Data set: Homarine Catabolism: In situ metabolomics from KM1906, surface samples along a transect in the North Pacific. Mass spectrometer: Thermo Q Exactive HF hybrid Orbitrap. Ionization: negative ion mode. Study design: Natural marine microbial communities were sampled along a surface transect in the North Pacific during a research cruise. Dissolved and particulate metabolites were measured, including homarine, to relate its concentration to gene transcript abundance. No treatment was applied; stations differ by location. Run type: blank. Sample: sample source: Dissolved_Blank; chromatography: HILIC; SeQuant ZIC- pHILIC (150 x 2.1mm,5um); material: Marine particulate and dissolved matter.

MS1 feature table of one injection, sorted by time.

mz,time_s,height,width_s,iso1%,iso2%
212.240,1123,7.1e4,10,-,-
172.007,1123,5.2e4,10,-,-
78.966,1123,5.1e4,9,-,-
117.091,1124,5.0e4,21,-,-
108.019,1125,2.3e5,17,-,-
191.057,1125,9.8e4,15,-,-
191.093,1125,9.0e4,15,-,-
138.030,1125,8.7e4,15,-,-
135.067,1125,8.6e4,7,-,-
135.030,1125,8.4e4,7,-,-
158.046,1125,8.3e4,8,-,-
160.062,1125,8.2e4,23,-,-
165.077,1125,8.2e4,33,-,-
203.093,1125,7.6e4,8,-,-
164.082,1125,6.8e4,16,-,-
110.024,1125,5.9e4,11,-,-
84.027,1125,4.4e4,10,-,-
220.936,1126,5.5e4,27,-,-
123.983,1126,3.9e4,8,-,-
178.962,1127,4.8e4,8,-,-
93.008,1128,2.3e5,9,-,-
94.004,1128,1.4e5,13,-,-
69.008,1128,1.2e5,9,-,-
76.987,1128,1.2e5,8,-,-
98.035,1128,8.8e4,13,-,-
104.024,1128,8.8e4,7,-,-
184.062,1128,7.0e4,14,-,-
107.024,1129,3.2e5,19,-,-
61.115,1130,1.8e5,11,-,-
283.630,1130,7.3e4,66,-,-
107.037,1130,6.0e4,19,-,-
114.933,1130,5.9e4,11,-,-
171.102,1130,5.2e4,4,-,-
158.016,1130,5.0e4,8,-,-
123.963,1130,4.1e4,12,-,-
152.035,1130,3.8e4,7,-,-
313.931,1134,1.0e5,57,-,-
235.121,1135,6.8e4,19,-,-
420.855,1135,6.6e4,14,-,-
237.124,1135,6.5e4,28,-,-
77.968,1135,6.4e4,28,-,-
87.019,1135,3.6e4,5,-,-
212.240,1136,8.9e4,5,-,-
174.066,1136,3.8e4,5,-,-
224.915,1137,6.6e4,7,-,-
280.904,1137,5.2e4,9,-,-
133.059,1137,4.9e4,11,-,-
99.044,1138,6.2e4,8,-,-
113.060,1138,5.5e4,8,-,-
180.958,1138,7.5e4,18,-,-
107.049,1139,5.6e4,15,-,-
146.024,1141,5.9e4,15,-,-
322.886,1142,4.4e4,10,-,-
215.082,1143,5.0e4,12,-,-
215.068,1144,6.2e4,9,-,-
335.902,1145,5.7e4,9,-,-
129.030,1147,7.0e4,36,-,-
174.946,1147,4.9e4,33,-,-
90.009,1148,2.3e5,9,-,-
119.024,1148,1.9e5,9,-,-
133.040,1148,1.4e5,8,-,-
89.013,1148,1.1e5,9,-,-
173.083,1148,1.1e5,22,-,-
188.057,1148,8.4e4,8,-,-
174.078,1148,6.7e4,8,-,-
185.083,1148,6.2e4,8,-,-
310.878,1148,5.3e4,6,-,-
268.925,1149,6.7e4,10,-,-
78.966,1149,6.6e4,29,-,-
215.082,1149,6.4e4,21,-,-
212.132,1150,1.2e5,35,-,-
196.935,1150,6.8e4,18,-,-
108.039,1150,5.9e4,11,-,-
172.007,1152,9.1e4,15,-,-
200.094,1152,8.2e4,8,-,-
74.993,1152,7.8e4,7,-,-
282.855,1152,4.6e4,7,-,-
114.019,1153,1.3e5,20,-,-
123.920,1153,4.1e4,16,-,-
72.992,1153,6.7e4,29,-,-
61.036,1154,8.8e4,12,-,-
107.043,1155,3.2e5,21,-,-
125.035,1155,3.1e5,6,-,-
97.040,1155,3.1e5,5,-,-
162.066,1155,2.9e5,11,-,-
65.997,1155,2.8e5,6,-,-
186.078,1155,2.8e5,12,-,-
121.040,1155,2.8e5,5,-,-
98.024,1155,2.4e5,18,-,-
189.078,1155,2.4e5,15,-,-
147.067,1155,2.4e5,5,-,-
152.046,1155,2.3e5,6,-,-
99.019,1155,2.3e5,4,-,-
177.078,1155,2.2e5,5,-,-
113.035,1155,2.1e5,6,-,-
149.046,1155,2.1e5,7,-,-
111.019,1155,2.1e5,6,-,-
161.046,1155,1.9e5,10,-,-
134.071,1155,1.8e5,7,-,-
146.071,1155,1.8e5,7,-,-
76.987,1155,1.7e5,6,-,-
202.073,1155,1.7e5,9,-,-
96.008,1155,1.5e5,12,-,-
84.019,1155,1.5e5,10,-,-
216.089,1155,1.5e5,19,-,-
67.029,1155,1.4e5,17,-,-
69.008,1155,1.4e5,7,-,-
135.055,1155,1.4e5,18,-,-
150.030,1155,1.4e5,34,-,-
212.018,1155,1.3e5,11,-,-
98.035,1155,1.2e5,8,-,-
139.050,1155,1.2e5,39,-,-
174.067,1155,1.2e5,18,-,-
100.039,1155,1.1e5,24,-,-
94.029,1155,1.1e5,34,-,-
184.062,1155,1.0e5,23,-,-
72.008,1155,8.7e4,21,-,-
112.998,1155,7.1e4,16,-,-
216.921,1155,7.1e4,14,-,-
110.024,1155,7.0e4,8,-,-
147.030,1155,6.9e4,6,-,-
458.840,1156,6.0e4,23,-,-
157.011,1157,8.7e4,126,-,-
228.050,1157,5.8e4,11,-,-
127.050,1158,8.5e4,60,-,-
143.070,1158,7.4e4,19,-,-
420.854,1159,5.5e4,9,-,-
138.030,1160,1.3e5,7,-,-
172.062,1160,1.3e5,14,-,-
123.019,1160,1.2e5,24,-,-
212.015,1160,1.1e5,7,-,-
165.077,1160,1.0e5,22,-,-
151.050,1160,8.2e4,11,-,-
165.041,1160,5.2e4,14,-,-
237.124,1160,4.7e4,5,-,-
77.968,1161,5.3e4,13,-,-
102.055,1162,7.4e4,35,-,-
196.935,1162,6.7e4,13,-,-
170.027,1162,5.4e4,9,-,-
256.236,1163,6.3e4,18,-,-
227.030,1165,9.8e4,43,-,-
61.970,1165,7.5e4,4,-,-
235.121,1165,7.2e4,4,-,-
283.630,1165,6.7e4,34,-,-
95.975,1165,6.0e4,20,-,-
272.884,1166,1.1e5,13,-,-
173.046,1166,9.6e4,28,-,-
212.132,1167,1.4e5,54,-,-
69.008,1167,8.1e4,5,-,-
244.906,1167,7.1e4,60,-,-
178.962,1167,5.3e4,13,-,-
184.937,1167,5.2e4,15,-,-
328.926,1168,5.8e4,14,-,-
112.039,1168,3.5e4,7,-,-
159.011,1169,5.3e4,7,-,-
107.037,1170,6.0e4,11,-,-
98.035,1170,5.0e4,6,-,-
257.925,1170,5.0e4,9,-,-
115.003,1171,6.2e4,28,-,-
280.904,1171,4.0e4,6,-,-
212.240,1172,1.1e5,7,-,-
89.013,1172,7.7e4,22,-,-
188.057,1172,6.2e4,11,-,-
110.024,1172,4.4e4,11,-,-
216.921,1173,5.8e4,11,-,-
380.863,1173,5.8e4,14,-,-
63.961,1174,5.1e4,12,-,-
297.917,1175,5.8e4,10,-,-
195.906,1177,1.1e5,72,-,-
77.968,1177,6.2e4,7,-,-
178.934,1177,5.7e4,8,-,-
224.915,1178,6.1e4,28,-,-
200.986,1178,4.8e4,8,-,-
320.896,1179,1.1e5,20,-,-
157.011,1179,8.2e4,17,-,-
196.935,1179,8.1e4,24,-,-
220.936,1179,6.6e4,36,-,-
117.091,1179,4.2e4,6,-,-
72.008,1180,6.6e4,15,-,-
78.966,1180,5.3e4,12,-,-
69.008,1181,8.2e4,9,-,-
227.027,1182,9.0e4,12,-,-
138.030,1182,7.1e4,7,-,-
100.039,1182,6.6e4,20,-,-
98.035,1182,5.8e4,8,-,-
95.975,1182,4.2e4,9,-,-
212.241,1183,9.7e4,5,-,-
112.998,1183,6.1e4,31,-,-
215.082,1183,5.8e4,5,-,-
174.961,1183,4.9e4,9,-,-
127.050,1184,6.9e4,22,-,-
99.044,1185,5.4e4,16,-,-
165.040,1185,3.8e4,7,-,-
123.968,1186,5.3e4,23,-,-
96.987,1186,4.9e4,10,-,-
257.925,1186,4.8e4,12,-,-
222.926,1187,4.9e4,8,-,-
143.071,1188,8.3e4,9,-,-
246.930,1188,8.1e4,9,-,-
174.946,1188,4.7e4,5,-,-
